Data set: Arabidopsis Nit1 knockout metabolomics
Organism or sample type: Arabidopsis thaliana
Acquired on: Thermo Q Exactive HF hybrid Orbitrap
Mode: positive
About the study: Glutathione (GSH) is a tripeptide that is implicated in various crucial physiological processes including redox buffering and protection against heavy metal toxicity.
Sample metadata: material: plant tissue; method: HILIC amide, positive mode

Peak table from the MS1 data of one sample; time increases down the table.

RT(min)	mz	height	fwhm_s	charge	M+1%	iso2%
2.36	120.0446	1.9e6	5	-	-	-
2.37	221.1175	2.4e6	7	1	15	-
2.39	91.0693	1.0e7	3	1	4	-
2.39	149.1367	1.7e6	3	-	-	-
2.40	780.5544	2.0e6	21	1	52	-
2.41	118.0653	3.1e6	25	-	-	-
2.41	381.1146	3.1e6	14	-	-	-
2.41	292.1030	2.7e6	4	1	13	-
2.41	254.1391	2.3e6	2	1	16	-
2.41	175.1484	1.9e6	6	1	16	-
2.42	242.0873	7.8e6	33	1	7	-
2.42	179.1433	1.7e6	5	1	11	-
2.42	342.2128	1.4e6	5	1	15	-
2.42	239.0917	8.0e6	7	1	14	-
2.42	144.1385	3.1e6	5	1	9	-
2.42	164.0742	3.0e6	3	-	-	-
2.42	147.0443	1.3e6	5	-	-	-
2.42	161.0446	1.3e6	19	-	-	-
2.45	119.0527	1.1e7	1	-	-	-
2.45	257.1023	3.5e6	8	-	-	-
2.45	91.0544	2.0e6	9	-	-	-
2.45	310.0240	1.9e6	8	1	13	-
2.45	101.0599	1.7e6	2	-	-	-
2.46	203.1580	1.6e6	3	-	-	-
2.47	128.1435	3.1e6	4	1	11	-
2.47	133.1013	2.3e6	8	-	-	-
2.48	101.0599	4.6e6	4	1	7	-
2.48	464.2133	1.9e6	7	-	-	-
2.48	148.0471	1.7e6	4	-	-	-
2.48	166.0577	1.6e6	4	-	-	-
2.48	171.0654	1.4e6	4	-	-	-
2.48	97.0650	1.2e6	8	-	-	-
2.49	442.1713	3.9e6	5	1	25	-
2.49	284.1132	3.9e6	6	1	16	-
2.49	458.2179	3.4e6	2	1	18	-
2.49	132.1020	2.7e6	3	-	-	-
2.49	207.0767	2.5e6	6	-	-	-
2.49	155.0704	2.5e6	8	1	8	-
2.49	137.0599	1.5e6	13	-	-	-
2.49	205.1226	1.3e6	6	-	-	-
2.50	161.1108	3.3e6	2	-	-	-
2.50	266.2442	2.2e6	3	-	-	-
2.50	107.0857	1.4e6	7	-	-	-
2.51	81.0336	4.5e6	2	-	-	-
2.51	146.1177	3.3e6	2	-	-	-
2.51	376.1971	1.4e6	10	-	-	-
2.52	271.1656	7.8e6	16	-	-	-
2.52	302.1238	6.8e6	7	-	-	-
2.52	234.1339	4.8e6	5	-	-	-
2.52	341.1713	2.3e6	6	1	22	-
2.52	302.1602	1.9e6	7	-	-	-
2.52	758.5696	1.6e6	15	1	46	-
2.52	425.1576	1.3e6	13	-	-	-
2.52	285.0973	1.3e6	6	-	-	-
2.54	224.1285	1.4e6	2	-	-	-
2.55	387.2019	1.1e7	7	1	20	4
2.55	81.0336	1.1e7	5	1	6	-
2.55	192.0657	9.2e6	7	1	12	-
2.55	197.1175	4.7e6	11	1	11	-
2.55	189.1276	4.5e6	7	1	13	-
2.55	299.0530	4.5e6	5	1	10	-
2.55	180.0868	4.1e6	7	1	7	-
2.55	183.1382	2.6e6	6	1	10	-
2.55	283.0792	2.3e6	3	1	8	-
2.55	149.0963	2.0e6	8	-	-	-
2.55	147.1169	2.0e6	6	-	-	-
2.55	123.0806	1.6e6	14	-	-	-
2.55	167.1068	1.5e6	7	-	-	-
2.55	125.0599	1.5e6	5	-	-	-
2.55	778.5389	1.4e6	19	-	-	-
2.55	121.1013	1.3e6	8	-	-	-
2.56	119.0527	5.0e6	2	-	-	-
2.57	100.0759	7.3e6	10	-	-	-
2.59	127.0504	7.4e6	8	-	-	-
2.59	223.1332	6.5e6	9	1	14	-
2.59	405.2319	5.3e6	13	-	-	-
2.59	116.0708	4.8e6	7	-	-	-
2.59	165.1276	4.7e6	6	1	11	-
2.59	190.1076	3.6e6	3	1	9	-
2.59	226.1521	2.4e6	7	-	-	-
2.59	107.0857	2.1e6	3	-	-	-
2.59	178.0899	1.4e6	5	-	-	-
2.59	221.1176	1.4e6	6	1	17	-
2.59	418.2077	9.9e6	4	1	20	3
2.59	191.1432	7.3e6	6	1	13	-
2.59	371.2069	6.3e6	4	1	16	-
2.59	237.1124	4.6e6	3	1	12	-
2.59	298.0562	4.2e6	3	-	-	-
2.59	133.1013	4.2e6	5	1	9	-
2.59	359.1705	4.2e6	3	1	19	-
2.59	364.0879	2.7e6	7	1	17	-
2.59	137.0963	2.6e6	4	1	13	-
2.59	756.5545	2.5e6	20	-	-	-
2.59	385.1862	1.5e6	3	1	18	-
2.59	188.0920	1.4e6	7	-	-	-
2.61	130.0501	5.8e6	21	-	-	-
2.61	123.0918	1.8e6	3	-	-	-
2.61	266.1601	1.3e6	4	-	-	-
2.63	100.0758	7.6e6	4	-	-	-
2.63	135.0918	1.6e6	4	-	-	-
2.64	170.0814	4.9e6	5	1	10	-
2.66	152.1072	1.5e6	2	-	-	-
2.66	369.1185	6.3e6	9	1	18	-
2.66	262.0713	1.9e6	8	-	-	-
2.66	103.0577	1.4e6	9	-	-	-
2.66	181.0860	1.3e6	5	-	-	-
2.67	80.1342	2.7e6	1	-	-	-
2.69	92.0370	1.3e6	6	-	-	-
2.70	175.0392	9.7e6	7	1	10	-
2.70	386.1213	6.1e6	7	-	-	-
2.70	409.1111	6.0e6	7	1	22	-
2.70	147.0442	5.6e6	7	1	12	-
2.70	432.1871	4.1e6	7	1	23	-
2.70	88.1122	3.3e6	5	-	-	-
2.70	119.0493	3.1e6	7	1	5	-
2.70	795.2323	1.9e6	7	1	38	9
2.70	366.2128	1.7e6	6	-	-	-
2.70	457.2337	1.7e6	3	-	-	-
2.70	91.0544	3.5e6	8	-	-	-
2.70	790.2776	1.8e6	6	1	44	-
2.70	131.0640	1.7e6	2	-	-	-
2.71	100.0758	7.3e6	4	-	-	-
2.71	114.0552	2.2e6	5	-	-	-
2.71	192.0422	1.7e6	7	-	-	-
2.72	132.0657	2.0e6	5	-	-	-
2.72	205.0863	1.5e6	8	-	-	-
2.72	310.1500	3.5e6	8	-	-	-
2.72	352.1508	3.2e6	9	1	23	-
2.72	265.1075	2.8e6	7	1	13	-
2.72	568.2396	2.0e6	8	1	31	-
2.72	401.1602	1.3e6	8	1	29	-
2.73	118.1228	2.4e6	1	1	14	-
2.74	111.0918	3.0e6	4	-	-	-
2.74	114.1279	2.4e6	4	-	-	-
2.75	118.1228	4.1e6	2	1	8	-
2.75	291.2361	1.0e7	3	1	15	-
2.76	132.1384	5.0e6	3	1	6	-
2.76	227.1643	2.3e6	11	-	-	-
2.76	210.1570	1.7e6	10	-	-	-
2.76	109.0762	1.7e6	3	-	-	-
2.78	209.1288	1.4e6	4	-	-	-
2.78	538.2290	2.8e6	8	-	-	-
2.80	209.1538	1.1e7	10	-	-	-
2.80	123.0806	3.3e6	2	-	-	-
2.80	88.0758	3.1e6	4	-	-	-
2.80	116.0708	1.8e6	17	-	-	-
2.80	282.1551	1.5e6	8	-	-	-
2.81	195.0655	1.3e6	7	1	14	-
2.81	100.0758	7.2e6	7	-	-	-
2.81	119.0857	3.5e6	3	-	-	-
2.81	142.0977	2.4e6	3	-	-	-
2.82	149.0963	7.4e6	3	-	-	-
2.82	111.0919	4.0e6	3	1	7	-
2.82	113.0598	2.8e6	3	-	-	-
2.82	74.0966	2.0e6	11	-	-	-
2.83	88.0758	3.1e6	2	-	-	-
2.84	130.1228	4.2e6	3	1	9	-
2.84	81.0336	4.0e6	5	-	-	-
2.84	181.0861	3.4e6	5	1	13	-
2.84	118.0653	2.6e6	17	-	-	-
2.84	219.1131	1.6e6	3	1	16	-
2.84	163.0755	1.6e6	6	1	13	-
2.85	147.1170	1.9e6	7	-	-	-
2.85	199.0968	1.7e6	5	1	8	-
2.85	151.1483	1.3e6	5	-	-	-
2.86	161.1327	1.1e7	6	1	13	-
2.86	163.1119	1.1e7	6	1	13	-
2.86	425.1578	7.2e6	6	1	24	8
2.86	123.0806	6.3e6	6	1	11	-
2.86	119.0857	5.3e6	4	1	11	-
2.86	179.1433	4.4e6	6	1	14	-
2.86	113.0598	4.0e6	2	-	-	-
2.86	165.1276	3.5e6	9	1	14	-
2.86	121.1013	2.2e6	7	1	13	-
2.86	107.0857	2.2e6	6	-	-	-
2.86	369.1913	1.7e6	6	1	21	-
2.86	460.2910	1.6e6	2	1	28	-
2.86	105.0701	1.6e6	9	-	-	-
2.86	75.0999	1.5e6	2	-	-	-
2.86	432.2597	4.4e6	4	1	20	-
2.86	130.0864	3.1e6	1	-	-	-
2.86	409.1838	2.6e6	6	1	26	-
2.86	151.0756	2.3e6	9	-	-	-
2.88	113.0598	4.6e6	2	1	7	-
2.88	192.0505	4.6e6	15	1	9	-
2.88	200.0920	4.2e6	6	1	12	-
2.88	356.1709	2.5e6	4	1	21	-
2.88	194.1179	2.1e6	2	-	-	-
2.88	221.0481	2.0e6	6	-	-	-
2.88	182.0815	1.6e6	6	-	-	-
2.88	298.1865	1.3e6	7	-	-	-
2.89	100.0759	7.1e6	7	-	-	-
2.90	118.1228	2.1e6	3	-	-	-
2.90	147.0952	8.0e6	2	-	-	-
2.90	476.2287	1.4e6	3	1	36	-
2.92	101.1075	1.3e6	4	-	-	-
2.93	190.1076	2.2e6	5	1	11	-
2.94	81.0336	9.8e6	6	1	7	-
2.94	328.1971	7.2e6	3	1	14	-
2.94	241.1438	6.1e6	5	1	14	-
2.94	299.0532	2.8e6	6	1	12	-
2.94	175.1484	2.7e6	5	1	16	-
2.94	296.1709	2.3e6	12	-	-	-
2.94	193.1590	2.3e6	6	1	13	-
2.94	185.1176	2.0e6	6	1	10	-
2.94	346.0774	2.0e6	10	-	-	-
2.94	176.0379	2.0e6	12	-	-	-
2.94	196.0642	1.9e6	55	-	-	-
2.94	99.0806	1.9e6	7	-	-	-
2.94	165.0913	1.7e6	6	-	-	-
2.94	167.0705	1.5e6	6	-	-	-
2.94	137.0963	1.3e6	11	-	-	-
2.94	406.2445	8.5e6	6	1	22	3
2.94	381.1146	2.6e6	11	1	14	-
2.94	223.1332	2.0e6	7	1	15	-
2.96	60.0811	1.0e7	1	-	-	-
2.96	95.0605	4.8e6	3	1	5	-
2.96	204.1136	2.1e6	3	1	11	-
2.97	124.0871	2.0e6	14	-	-	-
2.97	563.2972	1.4e6	2	1	26	-
2.98	369.1186	6.9e6	6	1	20	-
2.98	113.0347	2.5e6	10	-	-	-
2.98	284.1133	2.3e6	6	1	12	-
2.98	129.1024	2.3e6	15	-	-	-
2.98	192.0693	2.3e6	3	-	-	-
2.98	193.0863	2.1e6	3	-	-	-
2.98	114.0552	1.9e6	3	-	-	-
2.98	139.9149	1.5e6	8	-	-	-
2.98	61.0845	1.4e6	2	-	-	-
2.98	143.0818	1.3e6	5	-	-	-
2.98	180.1021	5.7e6	2	-	-	-
2.98	141.0409	2.4e6	3	-	-	-
2.98	163.0755	2.0e6	3	1	10	-
2.98	97.0762	1.8e6	4	-	-	-
2.98	373.1288	1.4e6	5	1	27	-
2.98	114.0915	1.3e6	2	-	-	-
3.00	128.1072	1.7e6	2	-	-	-
3.01	148.1141	2.9e6	2	-	-	-
3.03	279.2592	4.1e6	3	-	-	-
3.03	416.4329	8.3e6	3	-	-	-
3.04	102.8210	6.6e6	3	-	-	-
3.04	105.4175	6.5e6	3	-	-	-
3.05	105.4164	5.8e6	3	-	-	-
3.05	67.5491	3.0e6	3	-	-	-
3.05	103.8144	2.9e6	4	-	-	-
3.05	602.3936	2.4e6	3	-	-	-
3.05	67.5503	1.7e6	3	-	-	-
3.05	271.1996	1.5e6	3	-	-	-
3.06	108.1321	2.2e6	3	-	-	-
3.08	104.1144	6.1e6	5	-	-	-
3.08	103.8160	5.0e6	4	-	-	-
3.08	104.3992	5.0e6	5	-	-	-
3.08	104.1166	3.6e6	6	-	-	-
3.08	92.0369	1.8e6	5	-	-	-
3.09	103.0579	3.5e6	2	-	-	-
3.09	102.8224	2.9e6	3	-	-	-
3.10	286.2745	3.5e6	2	-	-	-
3.12	104.1278	2.2e6	4	-	-	-
3.12	144.1134	1.4e6	3	-	-	-
3.13	86.0966	7.5e6	3	-	-	-
3.13	85.0285	3.7e6	3	-	-	-
3.14	180.0869	3.8e6	8	-	-	-
3.15	99.0918	3.4e6	3	-	-	-
3.15	508.2184	1.3e6	6	1	33	-
3.15	129.1024	2.4e6	2	-	-	-
3.16	406.2445	9.8e6	10	1	20	-
3.16	100.0759	8.2e6	3	-	-	-
3.16	242.0873	4.2e6	11	-	-	-
3.16	310.1501	2.9e6	6	1	15	-
3.16	296.1708	2.1e6	10	-	-	-
3.16	302.1239	1.5e6	6	-	-	-
3.16	372.1295	1.3e6	5	-	-	-
3.16	393.0589	1.3e6	5	1	15	-
3.17	227.1644	4.6e6	7	1	16	-
3.17	373.1288	2.1e6	8	-	-	-
3.17	427.1731	2.1e6	4	1	22	-
3.17	389.2183	1.4e6	4	1	25	-
3.17	192.0870	1.4e6	9	-	-	-
3.17	189.0397	1.3e6	9	-	-	-
3.17	426.1764	1.3e6	8	-	-	-
3.17	174.1029	2.0e6	2	-	-	-
3.18	175.0604	1.0e7	5	1	8	-
3.18	224.0768	3.5e6	11	-	-	-
3.18	88.0758	3.5e6	21	-	-	-
3.18	210.0975	2.9e6	5	1	12	21
3.18	486.3068	2.4e6	3	1	30	-
3.18	83.0857	1.4e6	3	-	-	-
3.18	196.0972	1.4e6	3	-	-	-
3.18	486.2340	1.3e6	3	-	-	-
3.18	454.2081	1.3e6	3	1	12	-
3.19	127.0391	3.0e6	11	-	-	-
3.21	83.0605	1.9e6	4	-	-	-
3.22	145.0497	5.7e6	10	-	-	-
3.22	85.0286	5.2e6	6	-	-	-
3.22	129.1024	4.0e6	4	-	-	-
3.22	133.0319	3.5e6	1	-	-	-
3.22	163.0603	2.5e6	10	-	-	-
3.22	100.0759	9.2e6	10	1	6	-
3.22	99.0806	1.7e6	9	-	-	-
3.23	354.0681	1.2e7	8	1	14	9
3.23	105.1105	1.1e7	3	-	-	-
3.23	130.0501	9.9e6	12	-	-	-
3.23	223.1179	6.4e6	14	-	-	-
3.23	191.1433	4.5e6	14	1	15	-
3.23	305.1500	4.3e6	8	-	-	-
3.23	97.0286	2.6e6	14	1	5	-
3.23	119.0527	2.5e6	7	-	-	-
3.23	204.0870	2.2e6	7	1	9	-
3.23	418.2077	2.2e6	8	1	25	-
3.23	369.1186	2.2e6	5	-	-	-
3.23	223.1331	2.1e6	8	1	13	-
3.23	147.1170	1.9e6	10	1	7	-
3.23	176.0379	1.9e6	17	-	-	-
3.23	371.2070	1.5e6	15	-	-	-
3.23	409.1839	1.4e6	6	-	-	-
3.23	119.0857	1.3e6	5	-	-	-
3.24	92.0370	1.3e6	8	-	-	-
3.26	123.1170	3.2e6	5	-	-	-
3.26	200.0919	2.4e6	7	-	-	-
3.26	69.0449	2.0e6	4	-	-	-
3.26	105.0370	1.5e6	4	-	-	-
3.26	129.1024	5.6e6	6	-	-	-
3.26	184.0972	5.1e6	7	1	9	-
3.26	246.1146	2.8e6	5	-	-	-
3.26	192.0655	2.4e6	9	-	-	-
3.26	353.1923	2.4e6	8	-	-	-
3.26	90.0551	2.4e6	6	-	-	-
3.26	87.0442	2.0e6	3	-	-	-
3.26	174.1127	1.9e6	8	-	-	-
3.26	216.1824	1.3e6	7	-	-	-
3.29	221.1161	3.7e6	7	-	-	-
3.29	224.1615	1.3e6	7	-	-	-
3.30	85.0762	5.2e6	2	-	-	-
3.30	220.1018	3.1e6	4	-	-	-
3.30	220.1381	2.1e6	3	-	-	-
3.31	220.1082	5.3e6	7	-	-	-
3.31	220.0577	1.8e6	7	-	-	-
3.31	194.1215	1.5e6	3	-	-	-
3.31	223.1259	1.3e6	7	-	-	-
3.33	378.1763	9.3e6	6	1	18	2
3.33	139.0755	4.3e6	6	1	10	-
3.33	158.1541	2.1e6	3	-	-	-
3.33	150.0585	1.6e6	11	-	-	-
3.34	133.0320	7.2e6	4	-	-	-
3.34	387.1291	6.0e6	7	1	17	-
3.34	386.1212	4.9e6	6	-	-	-
3.34	118.0653	4.8e6	9	-	-	-
3.34	409.1111	2.8e6	8	1	21	-
3.34	120.0446	2.5e6	6	1	6	-
3.34	144.0446	2.0e6	6	-	-	-
3.34	91.0544	2.0e6	13	-	-	-
3.34	362.0640	1.4e6	7	-	-	-
3.35	425.0849	1.1e7	8	1	20	8
3.35	432.1870	2.5e6	6	1	21	-
3.35	147.0442	2.0e6	6	-	-	-
3.35	209.1177	2.0e6	6	1	8	-
3.35	181.0860	1.4e6	6	-	-	-
3.35	93.0700	1.3e6	6	-	-	-
3.35	364.0879	1.3e6	5	-	-	-
3.36	157.0862	1.3e6	6	-	-	-
3.37	192.0769	4.2e6	3	1	12	-
3.37	282.1553	3.1e6	4	-	-	-
3.37	104.0708	1.5e6	3	-	-	-
3.38	118.0653	4.5e6	2	-	-	-
3.38	175.0392	3.1e6	6	-	-	-
3.38	127.0980	1.3e6	2	-	-	-
3.40	231.1165	1.1e7	6	1	12	5
3.40	100.0758	6.9e6	4	-	-	-
3.40	158.0272	5.7e6	10	1	6	-
3.40	141.0006	2.1e6	12	-	-	-
3.41	130.0500	1.2e7	8	-	-	-
3.42	372.1295	1.9e6	6	-	-	-
3.42	95.0857	9.0e6	2	1	9	-
3.42	100.0760	6.6e6	4	-	-	-
3.43	246.1146	4.4e6	3	1	13	-
3.43	196.0642	4.2e6	2	-	-	-
3.43	118.0653	4.0e6	16	1	11	-
3.43	107.0857	1.3e6	7	-	-	-
3.44	138.0552	1.1e7	5	-	-	-
3.44	135.1170	7.4e6	6	1	11	-
3.44	149.0963	6.6e6	7	1	11	-
3.44	445.2551	5.9e6	7	1	23	-
3.44	161.1327	5.5e6	6	1	12	-
3.44	163.1119	5.5e6	6	1	13	-
3.44	425.1578	5.2e6	8	1	20	7
3.44	328.1970	4.2e6	5	1	14	-
3.44	174.0764	3.8e6	7	-	-	-
3.44	123.0806	3.1e6	6	-	-	-
3.44	432.2597	2.8e6	7	1	24	-
3.44	111.0554	2.8e6	3	1	10	-
3.44	119.0857	2.6e6	6	1	11	-
3.44	179.1433	2.3e6	6	1	17	-
3.44	113.0598	2.2e6	6	1	9	-
3.44	162.0762	2.1e6	4	-	-	-
3.44	165.1276	1.8e6	6	-	-	-
3.44	186.0764	1.8e6	6	-	-	-
3.44	105.0701	1.8e6	6	-	-	-
3.44	168.0657	1.2e6	8	-	-	-
3.45	163.0425	4.2e6	5	1	7	-
3.47	130.0653	1.5e6	1	-	-	-
